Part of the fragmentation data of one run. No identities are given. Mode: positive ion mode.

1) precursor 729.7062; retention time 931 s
Product m/z: 207.2098 279.2688 285.2584 286.2635 302.2856 304.2983 364.3208 559.5056 560.5110 568.5052 570.5215 571.5258 572.5337 586.5189 587.5227 588.5336 589.5375 590.5427
Height: 0.102 0.088 0.246 0.109 0.224 0.137 0.242 0.451 0.206 0.173 0.485 0.288 0.108 0.447 0.197 1.000 0.392 0.200

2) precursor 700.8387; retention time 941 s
Product m/z: 263.2339 279.2686 306.2798 321.2771 395.2548 533.4918 558.5237 559.5073 560.5107 561.5124
Height: 0.051 0.137 0.125 0.073 0.046 0.133 0.051 1.000 0.623 0.135

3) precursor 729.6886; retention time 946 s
Product m/z: 207.2102 285.2567 302.2839 303.2876 304.2997 364.3203 365.3223 559.5075 560.5116 568.5059 569.5074 570.5238 571.5263 586.5170 587.5204 588.5346 589.5372 590.5408
Height: 0.066 0.266 0.111 0.065 0.078 0.177 0.056 0.203 0.094 0.101 0.060 0.336 0.132 0.222 0.100 1.000 0.314 0.142

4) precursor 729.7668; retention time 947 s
Product m/z: 207.2102 285.2572 302.2845 303.2851 304.3003 362.3051 364.3200 365.3255 559.5061 560.5103 568.5062 570.5229 571.5252 586.5179 587.5204 588.5334 589.5370 590.5426
Height: 0.055 0.260 0.163 0.050 0.068 0.052 0.195 0.057 0.271 0.086 0.091 0.347 0.179 0.171 0.122 1.000 0.436 0.121

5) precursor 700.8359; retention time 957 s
Product m/z: 173.0177 279.2681 306.2764 307.2831 395.2551 533.4919 558.5300 559.5069 560.5101 561.5156
Height: 0.042 0.039 0.153 0.052 0.061 0.108 0.043 1.000 0.505 0.111

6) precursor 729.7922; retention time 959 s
Product m/z: 207.2095 285.2572 302.2845 303.2853 304.2997 364.3210 365.3242 550.4946 559.5060 560.5074 570.5225 571.5242 586.5179 587.5236 588.5331 589.5366 590.5433 660.5310
Height: 0.054 0.231 0.168 0.066 0.051 0.162 0.092 0.051 0.202 0.075 0.442 0.150 0.154 0.080 1.000 0.461 0.116 0.072

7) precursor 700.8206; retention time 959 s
Product m/z: 261.2572 263.2372 279.2674 304.3002 306.2785 533.4926 540.5090 558.5187 559.5069 560.5104 561.5123 588.5350
Height: 0.042 0.046 0.072 0.037 0.131 0.068 0.039 0.066 1.000 0.347 0.114 0.095

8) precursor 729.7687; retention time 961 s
Product m/z: 207.2125 285.2572 302.2834 362.3048 364.3197 365.3236 559.5068 560.5081 568.5060 570.5220 571.5261 586.5172 587.5218 588.5335 589.5369 590.5430 660.5288 711.5389
Height: 0.066 0.172 0.162 0.077 0.234 0.072 0.164 0.083 0.060 0.320 0.173 0.159 0.052 1.000 0.414 0.089 0.076 0.054

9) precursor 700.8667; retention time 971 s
Product m/z: 279.2660 306.2798 334.3109 438.2941 533.4913 559.5076 560.5107 561.5145
Height: 0.102 0.097 0.039 0.035 0.093 1.000 0.464 0.087

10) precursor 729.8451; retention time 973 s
Product m/z: 285.2570 302.2838 304.2993 362.3032 364.3193 552.5122 559.5074 560.5090 561.5190 568.5074 570.5231 571.5252 586.5161 587.5226 588.5327 589.5366 590.5419 711.5392
Height: 0.208 0.134 0.118 0.073 0.150 0.062 0.164 0.074 0.060 0.075 0.341 0.171 0.140 0.090 1.000 0.425 0.131 0.052

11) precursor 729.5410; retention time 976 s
Product m/z: 285.2568 302.2834 303.2878 304.2993 362.3026 364.3195 552.5131 559.5059 560.5119 568.5073 570.5216 571.5256 586.5180 587.5201 588.5328 589.5358 590.5437 660.5312
Height: 0.138 0.126 0.064 0.061 0.075 0.230 0.071 0.162 0.056 0.092 0.364 0.166 0.150 0.102 1.000 0.447 0.080 0.075

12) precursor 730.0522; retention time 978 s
Product m/z: 207.2119 285.2573 302.2838 304.2999 362.3044 364.3197 365.3242 552.5129 559.5084 560.5084 570.5225 571.5251 586.5165 587.5220 588.5334 589.5366 590.5424 711.5408
Height: 0.083 0.202 0.154 0.118 0.073 0.191 0.084 0.081 0.192 0.082 0.447 0.184 0.145 0.097 1.000 0.499 0.126 0.081

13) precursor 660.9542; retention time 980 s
Product m/z: 180.0419 192.0650 221.2276 235.2424 261.2559 263.2747 264.2736 279.2666 280.2701 281.2850 297.2776 377.2442 395.2543 521.4913 522.4932 617.4877 618.4899 619.4969
Height: 0.066 0.069 0.079 0.065 0.088 0.071 0.061 0.319 0.106 0.157 0.161 0.067 0.333 0.228 0.076 1.000 0.314 0.116

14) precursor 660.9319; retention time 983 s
Product m/z: 155.0086 173.0214 261.2576 263.2724 279.2674 280.2725 281.2817 297.2777 377.2484 395.2553 396.2570 519.5129 521.4910 522.4944 617.4887 618.4933 619.4958 634.5092
Height: 0.083 0.135 0.170 0.085 0.363 0.109 0.127 0.137 0.073 0.325 0.116 0.063 0.172 0.111 1.000 0.503 0.119 0.084

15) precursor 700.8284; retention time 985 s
Product m/z: 279.2681 306.2785 321.2754 395.2571 533.4894 534.4971 559.5057 560.5087 561.5172 636.5050 637.5035 660.5301 661.5358 662.5287
Height: 0.085 0.148 0.053 0.042 0.078 0.048 1.000 0.437 0.097 0.049 0.040 0.190 0.095 0.039

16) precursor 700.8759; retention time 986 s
Product m/z: 261.2596 306.2782 533.4899 559.5067 560.5095 561.5125 660.5283 661.5359 674.5120
Height: 0.044 0.068 0.110 1.000 0.403 0.136 0.138 0.084 0.060

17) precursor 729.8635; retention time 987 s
Product m/z: 207.2110 285.2571 302.2835 304.2990 364.3220 552.5105 559.5070 568.5067 570.5223 571.5259 572.5326 586.5167 588.5332 589.5366 590.5428 660.5331 661.5357 711.5383
Height: 0.063 0.219 0.176 0.122 0.191 0.081 0.207 0.120 0.420 0.196 0.060 0.148 1.000 0.447 0.103 0.091 0.063 0.073

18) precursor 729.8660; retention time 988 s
Product m/z: 285.2572 287.2733 302.2835 304.2995 362.3040 364.3196 365.3250 552.5113 559.5049 570.5220 571.5270 572.5352 586.5169 588.5332 589.5367 590.5410 660.5297 661.5337
Height: 0.178 0.065 0.131 0.150 0.082 0.166 0.088 0.097 0.160 0.442 0.189 0.078 0.170 1.000 0.483 0.090 0.126 0.069

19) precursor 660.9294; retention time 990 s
Product m/z: 173.0229 180.0439 221.2270 235.2394 261.2599 263.2735 279.2678 281.2835 297.2773 298.2799 395.2550 396.2568 519.5166 521.4911 522.4932 617.4894 618.4906 619.4974
Height: 0.073 0.078 0.088 0.081 0.136 0.165 0.345 0.074 0.093 0.073 0.352 0.083 0.071 0.297 0.070 1.000 0.519 0.141

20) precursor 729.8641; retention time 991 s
Product m/z: 207.2101 285.2580 302.2830 303.2873 304.2985 362.3041 364.3195 552.5115 559.5083 560.5069 568.5089 570.5221 571.5262 586.5165 587.5221 588.5323 589.5361 590.5417
Height: 0.057 0.214 0.087 0.063 0.121 0.068 0.145 0.067 0.128 0.085 0.069 0.423 0.180 0.144 0.058 1.000 0.440 0.150

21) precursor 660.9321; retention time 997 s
Product m/z: 173.0213 221.2257 261.2578 262.2598 263.2730 264.2762 279.2676 280.2688 281.2835 297.2776 395.2544 396.2578 519.5093 521.4922 522.4937 617.4878 618.4922 619.4968
Height: 0.079 0.090 0.092 0.081 0.098 0.073 0.459 0.124 0.096 0.081 0.356 0.096 0.074 0.188 0.096 1.000 0.397 0.089

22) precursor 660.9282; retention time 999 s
Product m/z: 173.0211 193.0803 261.2569 263.2737 264.2739 279.2682 280.2683 281.2824 297.2776 395.2544 396.2592 520.5203 521.4918 522.4966 617.4897 618.4913 619.4957 634.5104
Height: 0.157 0.062 0.130 0.098 0.109 0.490 0.098 0.145 0.155 0.439 0.106 0.062 0.249 0.083 1.000 0.469 0.158 0.066

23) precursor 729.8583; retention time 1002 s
Product m/z: 285.2565 302.2846 304.2987 362.3053 364.3201 552.5102 559.5062 560.5068 568.5125 570.5216 571.5257 572.5331 586.5174 587.5225 588.5330 589.5360 590.5421 660.5327
Height: 0.185 0.074 0.160 0.077 0.142 0.064 0.103 0.071 0.061 0.349 0.191 0.063 0.130 0.039 1.000 0.433 0.088 0.111

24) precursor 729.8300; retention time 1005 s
Product m/z: 285.2574 302.2840 304.2996 362.3042 364.3190 365.3224 552.5134 559.5074 560.5131 568.5093 570.5234 571.5275 572.5305 586.5189 587.5194 588.5320 589.5359 590.5409
Height: 0.147 0.103 0.194 0.122 0.128 0.072 0.057 0.100 0.062 0.053 0.400 0.173 0.082 0.129 0.067 1.000 0.322 0.078

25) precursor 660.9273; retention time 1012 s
Product m/z: 173.0209 179.1800 180.0426 261.2566 263.2739 279.2674 280.2697 281.2821 297.2784 395.2547 396.2594 519.5137 521.4905 617.4876 618.4900 619.4971 634.5181 637.4860
Height: 0.059 0.059 0.062 0.161 0.112 0.428 0.116 0.102 0.135 0.378 0.106 0.076 0.155 1.000 0.423 0.105 0.055 0.048

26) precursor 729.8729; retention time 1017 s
Product m/z: 285.2569 287.2719 302.2847 304.2985 362.3046 364.3197 552.5108 559.5073 568.5043 570.5228 570.5535 571.5255 586.5175 587.5220 588.5328 589.5372 590.5438 660.5280
Height: 0.216 0.078 0.111 0.193 0.136 0.183 0.090 0.120 0.094 0.353 0.082 0.217 0.142 0.081 1.000 0.369 0.101 0.109

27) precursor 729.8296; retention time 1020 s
Product m/z: 207.2104 285.2571 302.2841 304.2990 305.3017 362.3040 364.3200 552.5098 559.5073 560.5116 570.5232 571.5258 586.5182 587.5190 588.5339 589.5354 590.5426 660.5296
Height: 0.061 0.124 0.104 0.121 0.079 0.107 0.135 0.100 0.185 0.065 0.436 0.148 0.162 0.090 1.000 0.456 0.150 0.073

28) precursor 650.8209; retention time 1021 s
Product m/z: 225.2182 267.2678 268.2632 285.2800 309.2754 426.2979 495.4783 507.4723 509.4909 510.4940 511.5002
Height: 0.035 0.035 0.130 0.039 0.053 0.034 0.061 0.044 1.000 0.505 0.096

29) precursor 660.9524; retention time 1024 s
Product m/z: 155.0065 173.0215 180.0415 191.1815 261.2578 263.2720 279.2674 280.2697 281.2816 297.2789 395.2531 396.2593 519.5142 521.4893 522.4937 617.4890 618.4912 619.4969
Height: 0.074 0.099 0.062 0.064 0.209 0.075 0.345 0.088 0.114 0.169 0.307 0.069 0.076 0.165 0.109 1.000 0.517 0.137

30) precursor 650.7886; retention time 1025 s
Product m/z: 207.2087 211.2436 268.2638 269.2702 285.2771 495.4760 507.4758 509.4913 510.4938 511.4989 512.4979 617.4902
Height: 0.033 0.038 0.111 0.028 0.035 0.054 0.032 1.000 0.413 0.067 0.034 0.058

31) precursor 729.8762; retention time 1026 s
Product m/z: 285.2570 302.2834 303.2849 304.2994 362.3038 364.3189 552.5109 559.5038 560.5081 568.5077 570.5234 571.5269 571.5588 586.5199 587.5230 588.5331 589.5378 590.5410
Height: 0.149 0.102 0.065 0.221 0.062 0.160 0.119 0.165 0.069 0.077 0.384 0.176 0.074 0.136 0.075 1.000 0.323 0.150

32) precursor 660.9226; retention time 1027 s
Product m/z: 173.0217 193.1960 221.2243 235.2415 261.2557 263.2731 279.2676 280.2721 281.2844 297.2784 377.2450 395.2539 396.2599 521.4880 617.4885 618.4897 619.5015 634.5121
Height: 0.138 0.049 0.052 0.060 0.155 0.086 0.441 0.097 0.062 0.113 0.067 0.371 0.076 0.102 1.000 0.368 0.053 0.050

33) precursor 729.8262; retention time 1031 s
Product m/z: 285.2573 302.2832 304.2993 362.3045 364.3205 552.5131 559.5056 560.5119 568.5032 570.5226 571.5259 571.5610 586.5187 587.5217 588.5328 589.5356 590.5443 660.5269
Height: 0.170 0.093 0.264 0.124 0.144 0.110 0.184 0.079 0.080 0.382 0.217 0.088 0.152 0.074 1.000 0.430 0.154 0.083

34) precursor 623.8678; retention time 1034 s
Product m/z: 237.2204 255.2694 269.2868 304.2986 305.2951 306.2795 333.2881 351.2996 352.2842 352.3020 353.2874 369.3096 370.3134 387.3205 388.3245 579.4752 605.5232 606.5273
Height: 0.155 0.092 0.065 0.055 0.077 0.074 0.148 0.809 0.422 0.166 0.099 1.000 0.226 0.192 0.061 0.078 0.089 0.060

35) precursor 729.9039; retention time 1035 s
Product m/z: 207.2121 285.2588 302.2849 304.2994 362.3042 364.3195 552.5126 559.5053 570.5239 570.5560 571.5247 571.5585 586.5189 587.5200 588.5338 588.5663 589.5361 590.5477
Height: 0.099 0.170 0.139 0.154 0.079 0.119 0.084 0.201 0.454 0.123 0.235 0.068 0.129 0.080 1.000 0.208 0.463 0.174

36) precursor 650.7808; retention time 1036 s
Product m/z: 211.2424 268.2637 283.2644 351.2959 383.2550 426.2959 495.4756 496.4774 507.4741 508.4771 509.4919 510.4950 511.4966 648.6093
Height: 0.044 0.101 0.027 0.031 0.070 0.035 0.073 0.027 0.031 0.027 1.000 0.451 0.107 0.030

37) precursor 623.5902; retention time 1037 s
Product m/z: 237.2212 255.2672 269.2849 304.2981 333.2893 351.2996 352.2834 353.2903 369.2397 369.3099 370.3152 371.3114 387.3201 388.3225 509.4909 510.4915 579.4749 605.5209
Height: 0.178 0.112 0.130 0.071 0.194 1.000 0.452 0.079 0.062 0.992 0.174 0.089 0.391 0.092 0.094 0.067 0.083 0.142

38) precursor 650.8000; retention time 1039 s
Product m/z: 225.2178 237.2213 268.2635 269.2677 283.2628 333.2874 352.2905 369.3101 383.2566 495.4734 496.4818 509.4912 510.4933 511.4963 617.4919 618.4954
Height: 0.027 0.031 0.067 0.039 0.025 0.024 0.031 0.040 0.030 0.039 0.031 1.000 0.314 0.100 0.066 0.037

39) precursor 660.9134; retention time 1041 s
Product m/z: 173.0199 179.1799 221.2252 261.2578 263.2720 279.2680 280.2703 281.2835 297.2775 377.2455 395.2551 396.2571 521.4923 522.4980 617.4890 618.4929 619.4969 650.5106
Height: 0.080 0.083 0.103 0.112 0.112 0.501 0.105 0.142 0.141 0.097 0.432 0.090 0.167 0.088 1.000 0.386 0.191 0.081

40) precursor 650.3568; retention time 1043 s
Product m/z: 237.2204 268.2636 332.2928 333.2890 351.3003 352.2845 353.2874 359.3125 369.3095 370.3150 387.3209 395.3245 396.3311 426.2990 495.4743 509.4913 510.4946 511.4977
Height: 0.065 0.124 0.032 0.062 0.279 0.125 0.042 0.052 0.303 0.087 0.074 0.086 0.034 0.053 0.047 1.000 0.315 0.039

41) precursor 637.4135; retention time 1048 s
Product m/z: 237.2204 269.2834 285.2775 347.3053 351.2975 365.3152 366.3000 366.3159 367.3026 369.3099 383.3256 384.3305 401.3359 495.4771 496.4810 593.4891 619.5392 635.6109
Height: 0.126 0.256 0.119 0.157 0.144 0.799 0.326 0.374 0.111 0.586 1.000 0.201 0.262 0.294 0.120 0.150 0.161 0.113

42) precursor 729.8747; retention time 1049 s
Product m/z: 285.2558 302.2839 304.2992 305.3017 362.3045 364.3192 552.5107 559.5048 560.5108 570.5227 570.5576 571.5275 571.5630 588.5341 588.5654 589.5374 589.5741 590.5447
Height: 0.242 0.199 0.307 0.103 0.109 0.190 0.114 0.165 0.096 0.543 0.221 0.210 0.112 1.000 0.396 0.511 0.133 0.242

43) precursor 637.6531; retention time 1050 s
Product m/z: 269.2833 347.3076 351.2989 365.3163 366.2989 367.3020 369.3101 370.3163 383.3258 384.3300 401.3369 402.3422 495.4753 496.4805 592.4717 593.4886 619.5364 635.6013
Height: 0.196 0.099 0.206 0.780 0.444 0.096 0.429 0.098 1.000 0.258 0.428 0.105 0.179 0.130 0.108 0.189 0.093 0.094

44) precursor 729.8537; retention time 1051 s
Product m/z: 285.2577 287.2711 302.2859 304.2995 364.3189 365.3253 552.5106 559.5061 570.5220 570.5557 571.5263 571.5649 586.5179 588.5328 588.5670 589.5363 589.5721 590.5435
Height: 0.209 0.083 0.117 0.317 0.197 0.100 0.146 0.177 0.410 0.140 0.118 0.119 0.104 1.000 0.268 0.400 0.166 0.171

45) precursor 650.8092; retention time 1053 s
Product m/z: 225.2217 267.2686 268.2634 333.2892 351.2986 369.3095 383.2526 395.3258 426.2989 495.4741 507.4763 508.4792 509.4914 510.4942 511.5005 637.5483
Height: 0.038 0.035 0.181 0.034 0.040 0.051 0.044 0.039 0.038 0.111 0.051 0.033 1.000 0.491 0.081 0.034

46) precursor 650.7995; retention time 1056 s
Product m/z: 211.2419 243.2305 268.2636 285.2797 383.2533 495.4745 509.4908 510.4937 511.4995 617.4880 618.4908
Height: 0.029 0.033 0.136 0.037 0.031 0.048 1.000 0.396 0.091 0.038 0.062

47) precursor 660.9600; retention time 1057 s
Product m/z: 173.0201 279.2674 281.2845 297.2768 347.3071 365.3157 366.3017 383.3267 384.3304 395.2526 395.3246 396.2592 401.3361 519.5120 521.4895 617.4880 618.4913 619.4948
Height: 0.122 0.361 0.132 0.153 0.135 0.462 0.197 0.534 0.133 0.341 0.128 0.122 0.140 0.134 0.115 1.000 0.335 0.135

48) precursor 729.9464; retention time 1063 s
Product m/z: 285.2578 287.2715 302.2843 304.3009 362.3399 364.3192 559.5066 570.5222 570.5602 571.5255 571.5626 572.5332 588.5334 588.5675 589.5372 589.5688 590.5438 668.5002
Height: 0.154 0.099 0.170 0.269 0.104 0.174 0.192 0.363 0.250 0.194 0.094 0.169 1.000 0.385 0.425 0.150 0.186 0.087

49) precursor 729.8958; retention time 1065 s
Product m/z: 285.2573 302.2826 304.2992 305.3020 362.3055 364.3210 552.5122 559.5072 570.5233 570.5585 571.5258 571.5559 588.5338 588.5687 589.5369 589.5687 590.5486 591.5515
Height: 0.138 0.140 0.318 0.108 0.122 0.171 0.093 0.140 0.518 0.182 0.164 0.088 1.000 0.431 0.417 0.200 0.230 0.089

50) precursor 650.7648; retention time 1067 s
Product m/z: 268.2628 365.3151 366.3143 383.2536 383.3264 384.3296 509.4914 510.4953 511.4961 631.6122
Height: 0.089 0.163 0.039 0.040 0.113 0.046 1.000 0.334 0.117 0.041

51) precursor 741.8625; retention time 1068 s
Product m/z: 207.2099 280.2640 285.2576 302.2823 306.2793 376.3208 564.5117 582.5239 583.5269 584.5333 586.5546 600.5339 601.5374 602.5448 603.5467 604.5642 662.4926 680.4998
Height: 0.085 0.060 0.186 0.156 0.057 0.172 0.110 0.393 0.156 0.093 0.062 1.000 0.489 0.125 0.070 0.073 0.064 0.070

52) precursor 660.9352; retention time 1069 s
Product m/z: 173.0221 201.1235 221.2277 277.2538 279.2681 280.2701 281.2829 297.2776 369.3113 391.3329 392.3152 395.2549 409.3423 427.3499 617.4878 618.4916 619.4930 645.5546
Height: 0.139 0.093 0.136 0.097 0.446 0.154 0.110 0.117 0.140 0.529 0.182 0.268 0.541 0.167 1.000 0.451 0.191 0.113

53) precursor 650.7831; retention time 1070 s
Product m/z: 268.2635 285.2736 336.3271 349.3288 365.3159 381.3062 383.3278 509.4911 510.4937 511.4947
Height: 0.094 0.041 0.046 0.036 0.100 0.042 0.110 1.000 0.431 0.064

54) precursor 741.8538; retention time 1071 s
Product m/z: 285.2575 286.2602 302.2841 306.2780 358.3103 376.3188 509.4912 564.5134 565.5165 582.5213 583.5265 586.5490 600.5335 601.5364 602.5453 603.5533 604.5621 680.4950
Height: 0.159 0.068 0.091 0.071 0.066 0.224 0.060 0.142 0.091 0.506 0.178 0.070 1.000 0.492 0.155 0.057 0.088 0.045

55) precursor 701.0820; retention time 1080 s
Product m/z: 280.2631 287.2740 304.2992 305.3017 306.2781 334.3098 335.3134 533.4931 542.5274 543.5305 544.5361 547.5065 557.4932 559.5076 560.5380 561.5412 640.5055 683.5453
Height: 0.059 0.055 0.444 0.081 0.060 0.309 0.085 0.170 0.444 0.261 0.080 0.056 0.099 0.711 1.000 0.592 0.105 0.079

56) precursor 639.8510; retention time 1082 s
Product m/z: 237.2209 283.2617 333.2878 351.2997 352.2845 352.2993 365.3149 366.3037 369.3101 370.3143 383.3257 384.3258 385.3395 387.3212 388.3225 401.3364 621.5538 622.5633
Height: 0.240 0.109 0.223 0.908 0.274 0.252 0.211 0.096 1.000 0.277 0.287 0.100 0.248 0.329 0.124 0.130 0.121 0.104

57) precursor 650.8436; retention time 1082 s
Product m/z: 268.2622 283.2623 351.3030 365.3147 409.3438 410.3433 507.4756 509.4915 510.4935 511.4996 639.5632
Height: 0.092 0.041 0.038 0.050 0.049 0.050 0.041 1.000 0.385 0.093 0.079

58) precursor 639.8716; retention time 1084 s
Product m/z: 237.2213 283.2629 333.2889 347.3054 351.3001 352.2849 352.3014 365.3145 366.3009 366.3175 369.3106 370.3141 383.3266 385.3408 387.3220 388.3235 401.3342 621.5527
Height: 0.221 0.169 0.145 0.109 0.950 0.264 0.237 0.325 0.146 0.131 1.000 0.195 0.295 0.147 0.324 0.095 0.103 0.185

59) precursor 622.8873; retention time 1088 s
Product m/z: 180.0433 197.2260 253.2519 255.2671 256.2703 269.2835 270.2861 271.2625 272.2662 285.2780 351.2255 365.2425 369.2386 383.2542 481.4967 579.4735 580.4753 581.4791
Height: 0.086 0.075 0.074 1.000 0.347 0.865 0.163 0.302 0.085 0.284 0.106 0.123 0.222 0.120 0.148 0.913 0.408 0.088

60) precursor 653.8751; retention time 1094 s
Product m/z: 233.2255 251.2369 268.2629 322.3094 347.3057 348.3109 365.3156 366.2992 367.3018 383.3253 384.3294 385.3406 386.3445 401.3363 402.3387 509.4897 510.4931 635.5706
Height: 0.049 0.123 0.051 0.050 0.217 0.063 1.000 0.311 0.100 0.996 0.242 0.152 0.048 0.248 0.121 0.149 0.116 0.126

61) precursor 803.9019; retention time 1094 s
Product m/z: 301.1398 302.1440 413.2648 414.2685 415.2692 533.4882 536.5121 653.5849
Height: 0.102 0.029 1.000 0.371 0.050 0.031 0.030 0.034

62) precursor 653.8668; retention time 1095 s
Product m/z: 233.2254 251.2363 268.2639 322.3110 347.3045 365.3152 366.3015 367.3025 383.3256 384.3285 385.3407 401.3356 402.3407 509.4913 510.4947 622.5139 635.5732 636.5709
Height: 0.085 0.116 0.081 0.102 0.116 0.916 0.346 0.108 1.000 0.251 0.266 0.324 0.104 0.129 0.096 0.113 0.108 0.078

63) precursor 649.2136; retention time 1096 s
Product m/z: 180.0433 251.2360 268.2639 269.2834 279.2681 347.3066 365.3150 366.3003 383.2528 383.3256 384.3284 385.3421 401.3342 509.4920 510.4974 511.4953 605.4870 606.4926
Height: 0.118 0.119 0.087 0.489 0.160 0.163 0.654 0.266 0.178 0.856 0.121 0.131 0.434 1.000 0.285 0.087 0.575 0.250

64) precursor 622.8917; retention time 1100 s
Product m/z: 197.2252 227.2371 255.2681 256.2706 269.2839 270.2871 271.2625 272.2679 285.2784 365.2433 369.2388 370.2436 383.2533 481.4965 482.5002 579.4736 580.4769 581.4817
Height: 0.070 0.070 0.908 0.192 0.765 0.172 0.306 0.067 0.158 0.128 0.264 0.061 0.083 0.169 0.082 1.000 0.322 0.071

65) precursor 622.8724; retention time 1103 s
Product m/z: 253.2523 255.2679 256.2720 269.2839 270.2865 271.2629 272.2673 285.2792 351.2306 365.2430 369.2384 370.2427 383.2550 481.4962 482.4981 579.4741 580.4774 581.4808
Height: 0.074 1.000 0.214 0.833 0.263 0.427 0.081 0.293 0.082 0.159 0.300 0.083 0.151 0.173 0.145 0.976 0.401 0.082

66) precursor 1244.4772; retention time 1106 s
Product m/z: 255.2690 269.2841 369.2377 579.4734 580.4765 581.4789 622.5157 623.5180 624.5210 625.5291
Height: 0.031 0.029 0.025 0.269 0.117 0.027 1.000 0.463 0.052 0.024

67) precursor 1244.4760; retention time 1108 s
Product m/z: 255.2660 269.2822 285.2782 579.4734 580.4769 581.4805 622.5161 623.5195 624.5221 625.5256 660.5298 715.5421
Height: 0.028 0.029 0.025 0.317 0.106 0.020 1.000 0.463 0.092 0.025 0.026 0.023

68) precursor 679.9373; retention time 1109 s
Product m/z: 183.1133 201.1223 259.2373 277.2516 373.3198 385.3416 391.3317 392.3162 393.3165 409.3414 410.3455 427.3526 535.5073 536.5116 537.5117 622.5157 623.5164 661.5842
Height: 0.088 0.190 0.096 0.225 0.088 0.285 0.653 0.164 0.164 1.000 0.233 0.183 0.331 0.253 0.110 0.401 0.174 0.129

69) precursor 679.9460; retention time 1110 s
Product m/z: 183.1115 201.1252 277.2532 373.3197 385.3405 391.3307 392.3181 393.3199 409.3408 410.3433 427.3520 428.3566 535.5050 536.5096 537.5176 622.5152 623.5174 661.5869
Height: 0.116 0.092 0.278 0.119 0.347 0.733 0.304 0.105 1.000 0.250 0.349 0.144 0.320 0.202 0.134 0.427 0.156 0.227

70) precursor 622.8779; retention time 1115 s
Product m/z: 211.2410 227.2355 255.2682 256.2719 269.2838 270.2870 271.2627 272.2685 285.2768 351.2277 365.2459 369.2392 370.2410 383.2545 481.4962 579.4737 580.4764 581.4791
Height: 0.057 0.055 0.834 0.224 0.752 0.158 0.378 0.095 0.237 0.061 0.125 0.272 0.065 0.104 0.156 1.000 0.321 0.076

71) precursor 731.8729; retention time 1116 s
Product m/z: 287.2730 304.2999 305.3029 362.3405 364.3198 365.3254 559.5068 570.5251 570.5560 571.5589 572.5364 573.5417 588.5337 588.5680 589.5377 589.5707 590.5491 591.5530
Height: 0.087 0.388 0.076 0.100 0.267 0.095 0.065 0.077 0.130 0.108 0.534 0.189 0.139 0.218 0.081 0.150 1.000 0.417

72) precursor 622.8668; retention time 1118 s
Product m/z: 180.0423 197.2278 255.2680 256.2708 269.2835 270.2870 271.2631 285.2782 351.2260 365.2424 366.2479 369.2389 370.2411 481.4968 482.4986 579.4737 580.4745 581.4770
Height: 0.094 0.062 1.000 0.196 0.773 0.203 0.374 0.171 0.073 0.106 0.070 0.319 0.122 0.187 0.110 0.965 0.392 0.108

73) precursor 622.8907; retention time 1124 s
Product m/z: 173.0198 180.0435 253.2520 255.2681 256.2716 269.2835 270.2865 271.2634 285.2780 365.2446 369.2388 370.2416 383.2526 481.4980 482.4985 579.4731 580.4763 581.4793
Height: 0.061 0.060 0.064 0.844 0.174 0.739 0.236 0.337 0.248 0.129 0.352 0.069 0.166 0.138 0.071 1.000 0.388 0.117

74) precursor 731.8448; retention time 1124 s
Product m/z: 287.2719 304.2997 305.3033 364.3202 365.3240 570.5579 571.5280 571.5583 572.5383 573.5421 588.5322 588.5687 589.5365 589.5695 590.5489 591.5521 592.5546 713.5613
Height: 0.083 0.433 0.128 0.328 0.080 0.097 0.049 0.064 0.466 0.240 0.119 0.213 0.073 0.097 1.000 0.443 0.103 0.062

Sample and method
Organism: Sorangium cellulosum
Instrument: maXis 4G
Medium: H medium
Extract: culture extract
Strain: So ceGT47
Method: auto-MS2
Dataset: Sorangium cellulosum So ce38 and So ceGT47, various media, auto-MS2 and SPL-MS2
Accession: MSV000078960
